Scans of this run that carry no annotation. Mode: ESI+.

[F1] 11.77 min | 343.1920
strong (>30%): 343.195
medium (5-30%): 131.085 159.118 161.131 163.111 175.106 185.084 225.038 261.148 263.207 270.276 295.182 300.229 305.245

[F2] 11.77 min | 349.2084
strong (>30%): 309.217 349.209
medium (5-30%): 107.080 124.063 148.085 192.980 204.889 297.144 309.349 310.222 327.200 327.232 328.231 343.189

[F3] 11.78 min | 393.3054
strong (>30%): 393.308
medium (5-30%): 121.082 123.944 206.059 226.219 228.223 242.845 282.280 287.113 352.287 353.117 361.218 380.274 381.112

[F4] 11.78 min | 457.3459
strong (>30%): 457.348
medium (5-30%): 91.052 105.078 135.087 204.178 282.083 324.882 327.203 327.304 355.162 417.290 418.232 447.027 455.217

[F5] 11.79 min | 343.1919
strong (>30%): 343.192
medium (5-30%): 95.086 129.004 153.022 163.080 198.011 201.042 205.048 222.873 223.057 235.160 254.939 308.747 341.247

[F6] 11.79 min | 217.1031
strong (>30%): 217.105
medium (5-30%): 103.057 129.070 136.934 141.022 198.185 205.120
weak (<5%): 128.945 195.863

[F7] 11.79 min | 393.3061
strong (>30%): 393.307
medium (5-30%): 136.932 201.934 221.061 226.219 236.955 259.036 282.283 307.137 343.195 347.188 359.167 391.075 391.301

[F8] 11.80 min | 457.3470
strong (>30%): 457.348
medium (5-30%): 159.116 175.030 182.956 191.044 191.143 215.136 287.231 305.921 335.302 366.819 422.811 437.339 438.338

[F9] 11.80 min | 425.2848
strong (>30%): 425.284
medium (5-30%): 121.100 135.122 165.124 288.916 297.205 324.322 326.298 343.197 380.021 385.269 385.777 392.932 395.315

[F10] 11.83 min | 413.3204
strong (>30%): 413.319
medium (5-30%): 118.919 187.152 192.964 203.998 227.201 264.270 268.111 307.190 311.216 367.700 377.090 380.270 389.201

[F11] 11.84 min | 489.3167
strong (>30%): 489.319
medium (5-30%): 131.081 154.046 192.905 203.144 231.146 285.066 336.196 379.180 397.264 433.282 458.337 459.301 475.799

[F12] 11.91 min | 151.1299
strong (>30%): 134.096 135.104
medium (5-30%): 120.080 136.107 151.130
weak (<5%): 106.063

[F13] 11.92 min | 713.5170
strong (>30%): 399.241 400.245 417.252
medium (5-30%): 381.228 382.231 401.240 418.255
weak (<5%): 303.171 339.217 357.227 388.326 440.253 711.541 713.522

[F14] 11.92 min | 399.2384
strong (>30%): 399.238
medium (5-30%): 155.040 173.050 179.077 217.111 294.180 337.113 338.271 339.218 356.047 357.228 358.236 368.004 381.231

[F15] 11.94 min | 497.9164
strong (>30%): 173.080 331.775 340.778 341.285 350.291 366.263 384.279 494.563 495.567
medium (5-30%): 332.281 336.256 348.810 354.262 391.258

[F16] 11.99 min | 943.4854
strong (>30%): 616.176 617.184
medium (5-30%): 557.150 614.174 615.190 618.176 619.173 634.194 733.632 875.539
weak (<5%): 598.159 615.465 616.685 616.922

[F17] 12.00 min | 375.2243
strong (>30%): 328.323 375.224
medium (5-30%): 90.974 187.103 238.904 264.112 319.199 327.225 344.146 347.303 355.279 356.431 363.294 365.286

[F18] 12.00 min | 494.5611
strong (>30%): 494.566
medium (5-30%): 187.052 217.096 272.319 273.222 311.295 325.208 329.233 336.320 340.776 350.305 419.430 441.206 492.330

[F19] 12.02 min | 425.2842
strong (>30%): 425.287
medium (5-30%): 116.048 123.116 151.081 173.082 238.160 278.060 350.302 369.202 405.350 408.422 423.291 423.371 423.782

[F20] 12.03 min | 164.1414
strong (>30%): 134.095 164.143
medium (5-30%): 119.074 122.098 124.077 135.102 144.082 145.114 147.089 148.109 149.119 162.110 162.128
weak (<5%): 136.102

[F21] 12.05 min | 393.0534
strong (>30%): 172.115 204.086 393.055
medium (5-30%): 118.049 135.001 137.973 163.110 174.109 175.106 188.969 325.222 330.712 350.304 352.310

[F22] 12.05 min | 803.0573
strong (>30%): 172.116 432.997 434.994 471.105
medium (5-30%): 116.053 173.119 174.111 433.997 435.998 472.110 473.104
weak (<5%): 134.999 474.103 803.069

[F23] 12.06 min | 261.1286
strong (>30%): 261.131
medium (5-30%): 131.067 222.184 259.093

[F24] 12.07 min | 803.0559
strong (>30%): 172.115 432.995 434.993
medium (5-30%): 116.053 173.118 184.075 433.996 435.989 436.986 471.105 472.108 473.107 475.311
weak (<5%): 474.102

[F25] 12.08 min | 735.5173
strong (>30%): 735.524
medium (5-30%): 184.073 185.073 265.984 270.977 286.203 365.127 378.665 407.285 409.314 425.168 591.568 731.606 732.608

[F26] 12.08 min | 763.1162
strong (>30%): 184.072 393.056 394.056 760.584
medium (5-30%): 172.115 173.118 185.072 188.974 204.087 301.209 389.335 395.061 626.275 761.573

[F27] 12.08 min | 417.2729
strong (>30%): 417.275
medium (5-30%): 126.978 131.087 133.082 149.023 150.053 151.061 350.314 365.193 385.219 388.036 400.205 401.153 414.314

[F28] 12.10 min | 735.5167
strong (>30%): 184.074 735.517
medium (5-30%): 126.136 155.008 277.854 309.304 350.321 409.056 438.293 485.152 592.591 731.611 733.603 733.623

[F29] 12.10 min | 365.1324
strong (>30%): 365.135
medium (5-30%): 136.930 151.140 158.959 205.080 228.187 283.157 289.282 321.130 323.141 326.239 349.175 357.273 361.132

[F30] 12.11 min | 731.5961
strong (>30%): 184.074 731.596
medium (5-30%): 126.004 185.072 308.294 364.281 385.140 385.242 539.977 540.213 589.556 590.552 591.572 680.504

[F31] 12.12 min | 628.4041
strong (>30%): 628.408
medium (5-30%): 625.912
weak (<5%): 111.073 173.071 271.984 289.208 378.247 427.798 447.650 478.986 526.210 606.418 610.296 611.431

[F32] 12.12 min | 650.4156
strong (>30%): 650.421
medium (5-30%): 116.048 226.950 243.948 290.895 319.237 368.930 418.326 531.290 631.631 642.975 646.508 647.461 647.976

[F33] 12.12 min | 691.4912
strong (>30%): 691.495
medium (5-30%): 125.001 184.072 350.310 375.226 397.181 457.004 650.908 665.444 689.559
weak (<5%): 185.071 376.326 428.008 657.449

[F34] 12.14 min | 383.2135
strong (>30%): 172.115 383.215
medium (5-30%): 116.053 173.119 174.115
weak (<5%): 117.057 156.137 268.167 309.020 327.227 343.280 352.198 369.011 381.299

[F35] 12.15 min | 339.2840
strong (>30%): 339.288
medium (5-30%): 128.891 337.126 337.214 337.268 337.314
weak (<5%): 114.088 184.951 246.922 301.144 316.684 320.289 337.101 337.241

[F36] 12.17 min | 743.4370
strong (>30%): 383.217 384.220
medium (5-30%): 116.052 117.058 156.984 172.115 173.115 385.210 424.318 425.321 439.051 483.825 603.562 739.569

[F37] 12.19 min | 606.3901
strong (>30%): 603.437 606.394
medium (5-30%): 175.019 279.143 306.865 325.212 336.263 444.808 455.270 456.728 515.297 584.232 603.506 604.442

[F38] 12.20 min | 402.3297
strong (>30%): 335.256 402.333
medium (5-30%): 98.969 135.008 251.172 254.885 278.289 299.228 316.291 332.952 345.222 355.282 362.214 391.277

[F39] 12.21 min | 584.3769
strong (>30%): 584.380
medium (5-30%): 582.403
weak (<5%): 99.080 216.985 235.175 237.148 245.979 300.263 321.854 344.253 380.852 392.222 437.281 573.897

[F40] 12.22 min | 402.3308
strong (>30%): 400.215 402.332
medium (5-30%): 110.068 141.118 184.075 222.113 297.211 301.261 335.252 337.997 345.114 359.005 364.912 397.224

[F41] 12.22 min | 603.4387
strong (>30%): 603.442
medium (5-30%): 204.087 492.862 559.231
weak (<5%): 135.003 177.111 199.144 321.133 335.265 474.957 509.395 540.814 585.435 601.398

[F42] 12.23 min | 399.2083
strong (>30%): 399.210
weak (<5%): 127.020 147.115 150.086 156.138 158.965 243.079 310.307 311.081 352.227 365.143 369.140 374.141 377.283

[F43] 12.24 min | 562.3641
strong (>30%): 562.369
medium (5-30%): 150.128 256.261 559.417 559.897 560.422
weak (<5%): 188.107 230.145 333.177 417.296 421.748 481.241 534.708 560.351

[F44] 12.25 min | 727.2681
strong (>30%): 659.284 725.515 727.276
medium (5-30%): 166.107 184.072 399.218 469.286 498.302 584.511 589.555 656.846 659.803 660.288 678.304

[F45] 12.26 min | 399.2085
strong (>30%): 399.212
medium (5-30%): 356.140 376.656 381.312 397.235
weak (<5%): 143.082 145.102 147.117 154.936 311.320 365.146 366.655 367.994 387.010

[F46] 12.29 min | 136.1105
strong (>30%): 121.088 136.112
medium (5-30%): 106.062 120.080 122.092
weak (<5%): 91.052 105.053 107.088 108.069 118.057 119.080 122.164 122.933 134.097

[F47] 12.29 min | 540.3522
strong (>30%): 540.356
medium (5-30%): 256.263 285.230 313.269 403.209 490.841 502.948 537.866 538.399 538.582
weak (<5%): 220.940 267.265 297.913 364.236

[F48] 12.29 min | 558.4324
strong (>30%): 256.263 558.437
medium (5-30%): 102.090 221.106 257.263
weak (<5%): 258.258 292.078 336.919 385.234 399.334 406.838 436.137 540.426 551.844

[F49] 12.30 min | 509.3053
strong (>30%): 509.309
medium (5-30%): 257.303 284.311 507.312
weak (<5%): 170.099 207.026 228.891 241.130 253.996 291.052 392.933 415.084 468.353 493.337

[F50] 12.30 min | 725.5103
strong (>30%): 725.516
medium (5-30%): 107.966 177.167 226.950 299.957 325.187 328.306 341.299 425.131 457.324 501.325 660.120 679.824 722.516

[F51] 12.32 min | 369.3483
strong (>30%): 369.350
medium (5-30%): 105.069 119.084 123.117 135.117 147.116 149.141 161.131 165.162 175.146 203.184 243.212 257.221 287.275

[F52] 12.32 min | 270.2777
strong (>30%): 270.279
medium (5-30%): 91.052 93.066 95.086 119.078 120.090 122.103 133.101 135.000 146.108 161.133 177.159 200.202 249.041

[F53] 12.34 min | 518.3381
strong (>30%): 475.317 477.329 518.342
medium (5-30%): 150.126 187.079 325.266 348.792 355.317 387.300 392.262 479.349 501.253 515.395 516.385

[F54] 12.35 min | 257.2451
strong (>30%): 257.247
medium (5-30%): 101.056 103.073 117.089 135.117 139.109 149.131 159.134
weak (<5%): 97.058 124.032 131.107 163.143 171.173 173.150

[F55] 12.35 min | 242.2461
strong (>30%): 242.247
medium (5-30%): 179.130 240.193
weak (<5%): 97.099 125.094 143.061 158.968 163.087 174.096 181.154 197.211 203.138 217.026 224.239

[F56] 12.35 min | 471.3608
strong (>30%): 471.364
medium (5-30%): 217.131 273.206 286.035 319.090 373.259 423.307 423.356 438.334 454.447
weak (<5%): 158.973 301.207 453.353 465.283

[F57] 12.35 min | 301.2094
strong (>30%): 258.251 301.211
medium (5-30%): 98.102 126.134 133.098 140.078 142.085 174.163 239.237 240.241 252.865 257.243 259.256 276.259

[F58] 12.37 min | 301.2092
strong (>30%): 258.250 301.212
medium (5-30%): 105.067 140.066 201.138 240.238 241.245 257.244 259.254 261.051 275.260 276.262 277.274 299.153

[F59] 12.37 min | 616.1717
strong (>30%): 557.163 616.175
medium (5-30%): 175.148 234.056 270.281 279.223 285.184 303.192 442.922 474.827 498.148 558.165 600.439 613.519

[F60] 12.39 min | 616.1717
strong (>30%): 558.169 616.173
medium (5-30%): 173.079 253.081 274.135 301.210 326.306 343.110 498.155 557.164 569.230 613.428 613.495 614.182

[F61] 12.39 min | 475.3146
strong (>30%): 473.302 475.319
medium (5-30%): 102.086 129.989 140.146 173.071 295.154 314.210 361.283 407.247 423.827 433.258 452.299 472.369

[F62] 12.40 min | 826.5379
strong (>30%): 826.547
medium (5-30%): 100.047 152.070 166.025 167.030 184.038 184.077 250.047 286.070 342.311 365.299 475.322 485.262 779.862

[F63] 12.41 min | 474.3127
strong (>30%): 474.318
medium (5-30%): 95.086 108.050 203.187 218.103 241.155 270.977 409.202 421.348 454.201 471.293 471.353 472.289 472.361

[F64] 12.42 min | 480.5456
strong (>30%): 439.134 478.348 480.552
medium (5-30%): 116.051 166.079 168.001 173.121 256.279 366.221 440.139 441.132 458.883 460.342 478.425

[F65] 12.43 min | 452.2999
strong (>30%): 452.305
medium (5-30%): 177.108 184.202 210.139 228.978 264.957 351.313 393.244 434.364 434.816 437.342 450.293 450.406 450.484

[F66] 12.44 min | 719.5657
strong (>30%): 184.073 185.078 719.562
medium (5-30%): 308.293 340.369 418.135 433.804 439.318 455.338 551.502 575.552 577.551 717.486 717.583

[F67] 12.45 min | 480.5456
strong (>30%): 439.129 478.347 480.551
medium (5-30%): 116.056 128.146 129.989 172.116 297.216 358.738 439.289 440.133 441.122 441.369 466.339

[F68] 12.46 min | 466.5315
strong (>30%): 466.534
medium (5-30%): 135.004 172.109 184.897 243.938 245.121 259.166 265.973 383.915 404.243 420.739 424.302 463.417 464.328

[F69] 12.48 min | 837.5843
strong (>30%): 184.073 835.664 837.592
medium (5-30%): 328.241 415.198 477.338 493.327 495.342 553.452 554.460 657.679 706.435 782.672 834.515

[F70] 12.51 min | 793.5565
strong (>30%): 793.567
medium (5-30%): 113.018 126.004 152.076 184.073 185.076 186.071 367.327 463.319 464.202 493.335 514.151 789.600 791.543

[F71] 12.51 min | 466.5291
strong (>30%): 466.534
medium (5-30%): 149.133 171.121 197.186 242.283 309.795 322.230 324.269 328.256 336.180 383.187 396.226 433.296 451.335

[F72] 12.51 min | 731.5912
strong (>30%): 184.073
medium (5-30%): 111.121 117.056 125.137 204.169 220.098 308.299 589.563 590.563 591.496 591.566 592.574 697.456 728.556

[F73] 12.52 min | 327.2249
strong (>30%): 327.227
medium (5-30%): 133.098 139.112 150.141 177.175 236.052 250.063 259.950 283.262 285.282 286.315 298.123 312.230 325.281

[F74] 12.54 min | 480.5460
strong (>30%): 439.133 480.550
medium (5-30%): 116.053 168.001 172.121 198.101 345.256 396.226 440.140 441.128 442.139 443.120 461.318 478.344

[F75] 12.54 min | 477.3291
strong (>30%): 439.130 475.320 477.330
medium (5-30%): 107.050 116.052 140.142 164.103 172.114 192.042 339.232 444.226 447.651 474.415 474.789

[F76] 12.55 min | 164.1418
strong (>30%): 164.143
medium (5-30%): 107.074 108.075 120.081 122.097 128.963 133.087 134.095 135.102 136.106 147.091 149.117 162.105 162.132

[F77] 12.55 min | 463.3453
strong (>30%): 172.120 212.012 255.064 270.984 310.304 327.227 328.233 333.196 334.134 353.293 385.255 421.312 422.321 431.313

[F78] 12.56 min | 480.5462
strong (>30%): 439.133 441.131 480.550
medium (5-30%): 106.059 116.052 166.003 172.113 204.087 240.279 440.138 442.133 443.134 477.333 478.340

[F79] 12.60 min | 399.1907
strong (>30%): 172.115
medium (5-30%): 116.052 117.054 150.126 173.120 233.185 332.293 333.296 368.992 378.778 379.793 397.223 397.308 399.193

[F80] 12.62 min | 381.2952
strong (>30%): 381.297
medium (5-30%): 109.098 152.993 167.043 170.996 186.981 197.139 204.081 210.226 213.060 215.174 231.164 341.167 379.260

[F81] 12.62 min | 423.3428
strong (>30%): 423.345
medium (5-30%): 135.078 169.988 178.170 181.093 184.884 198.971 199.156 205.197 223.126 271.250 404.077 404.341 421.224

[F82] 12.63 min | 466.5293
strong (>30%): 466.534
medium (5-30%): 135.085 189.004 201.977 214.096 217.191 234.036 295.127 299.206 365.301 403.341 436.325 441.328 464.412

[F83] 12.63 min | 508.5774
strong (>30%): 508.582
medium (5-30%): 173.079 177.063 250.180 252.123 254.155 295.055 315.223 393.221 407.297 443.744 451.297 466.014 505.302

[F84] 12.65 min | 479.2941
strong (>30%): 477.328 479.295
medium (5-30%): 126.091 229.274 288.119 309.987 352.434 415.186 417.184 439.131 441.244 445.821 450.870 477.286

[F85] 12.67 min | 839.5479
strong (>30%): 415.188 447.355
medium (5-30%): 116.053 172.115 416.189 417.186 448.360 449.361
weak (<5%): 174.108 184.075 418.182 654.618 835.660 837.702

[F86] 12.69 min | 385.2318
strong (>30%): 367.332 385.234
medium (5-30%): 107.084 115.054 145.102 152.155 159.117 173.133 177.127 264.263 299.902 317.925 382.436 383.282

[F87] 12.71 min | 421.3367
strong (>30%): 421.339
medium (5-30%): 116.051 134.106 135.003 140.014 149.028 226.949 254.246 310.318 409.202 409.721 419.279 419.329 419.348

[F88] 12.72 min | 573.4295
strong (>30%): 573.433
medium (5-30%): 150.132 173.077 174.107 201.011 226.962 243.113 270.977 333.210 365.307 385.231 553.338 553.664 554.023

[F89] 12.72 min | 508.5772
strong (>30%): 508.580
medium (5-30%): 111.052 194.946 212.169 270.316 270.974 381.292 386.947 445.472 457.396 469.314 471.352 482.815 506.422

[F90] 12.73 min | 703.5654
strong (>30%): 184.073
medium (5-30%): 173.082 184.889 185.075 186.084 226.951 308.311 326.278 343.213 361.934 415.149 563.538 699.965 701.480

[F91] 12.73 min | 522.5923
strong (>30%): 522.596
medium (5-30%): 270.315
weak (<5%): 109.102 147.067 167.993 206.105 265.122 270.280 341.155 467.230 478.337 506.491 520.304 520.389

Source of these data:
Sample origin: Fusobacterium nucleatum
Instrument: maXis
Material: biofilm extract
Project: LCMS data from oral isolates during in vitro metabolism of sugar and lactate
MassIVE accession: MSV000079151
